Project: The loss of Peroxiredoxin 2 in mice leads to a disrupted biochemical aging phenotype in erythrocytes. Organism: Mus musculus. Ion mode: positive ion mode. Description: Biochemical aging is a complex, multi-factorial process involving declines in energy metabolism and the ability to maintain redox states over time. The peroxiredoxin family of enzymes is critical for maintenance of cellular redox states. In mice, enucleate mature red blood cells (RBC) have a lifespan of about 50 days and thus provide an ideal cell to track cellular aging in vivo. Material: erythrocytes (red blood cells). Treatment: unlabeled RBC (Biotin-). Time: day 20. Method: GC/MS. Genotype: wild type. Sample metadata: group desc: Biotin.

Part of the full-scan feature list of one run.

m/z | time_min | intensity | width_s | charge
230.7 | 3.02 | 6.7e4 | 1 | -
252.1 | 3.03 | 2.0e5 | 2 | -
203.2 | 3.05 | 1.4e5 | 1 | -
202.4 | 3.05 | 1.3e5 | 2 | -
201.4 | 3.05 | 9.9e4 | 1 | -
212.2 | 3.05 | 6.8e4 | 1 | -
218.4 | 3.05 | 8.7e4 | 1 | -
163.1 | 3.07 | 8.3e4 | 1 | -
241.6 | 3.08 | 2.4e5 | 3 | -
206.6 | 3.08 | 2.2e5 | 1 | -
129.4 | 3.08 | 2.4e5 | 3 | -
112.9 | 3.08 | 1.1e5 | 2 | -
183.1 | 3.08 | 6.2e4 | 1 | -
142.8 | 3.08 | 9.0e4 | 2 | -
105.0 | 3.09 | 1.3e5 | 1 | -
68.3 | 3.10 | 1.1e5 | 2 | -
134.6 | 3.10 | 6.5e4 | 3 | -
177.2 | 3.10 | 6.3e4 | 3 | -
209.1 | 3.11 | 9.6e4 | 5 | -
97.0 | 3.11 | 7.3e4 | 1 | -
166.4 | 3.11 | 6.3e4 | 1 | -
159.2 | 3.12 | 1.9e5 | 2 | -
128.6 | 3.12 | 1.6e5 | 3 | -
142.2 | 3.12 | 1.5e5 | 1 | -
158.3 | 3.12 | 7.8e4 | 2 | -
127.9 | 3.12 | 7.0e4 | 2 | -
185.7 | 3.12 | 1.5e5 | 2 | -
99.3 | 3.13 | 2.0e5 | 3 | -
96.9 | 3.13 | 6.3e4 | 1 | -
137.2 | 3.14 | 8.5e4 | 1 | -
177.1 | 3.14 | 7.0e4 | 2 | -
150.0 | 3.14 | 1.9e5 | 1 | -
245.1 | 3.14 | 1.0e5 | 1 | 1
185.3 | 3.15 | 8.6e4 | 3 | -
280.8 | 3.15 | 7.6e4 | 1 | -
98.9 | 3.16 | 6.7e4 | 1 | -
119.0 | 3.17 | 6.9e4 | 2 | -
151.0 | 3.18 | 1.9e5 | 2 | -
105.1 | 3.18 | 1.2e5 | 2 | -
86.7 | 3.18 | 1.1e5 | 2 | -
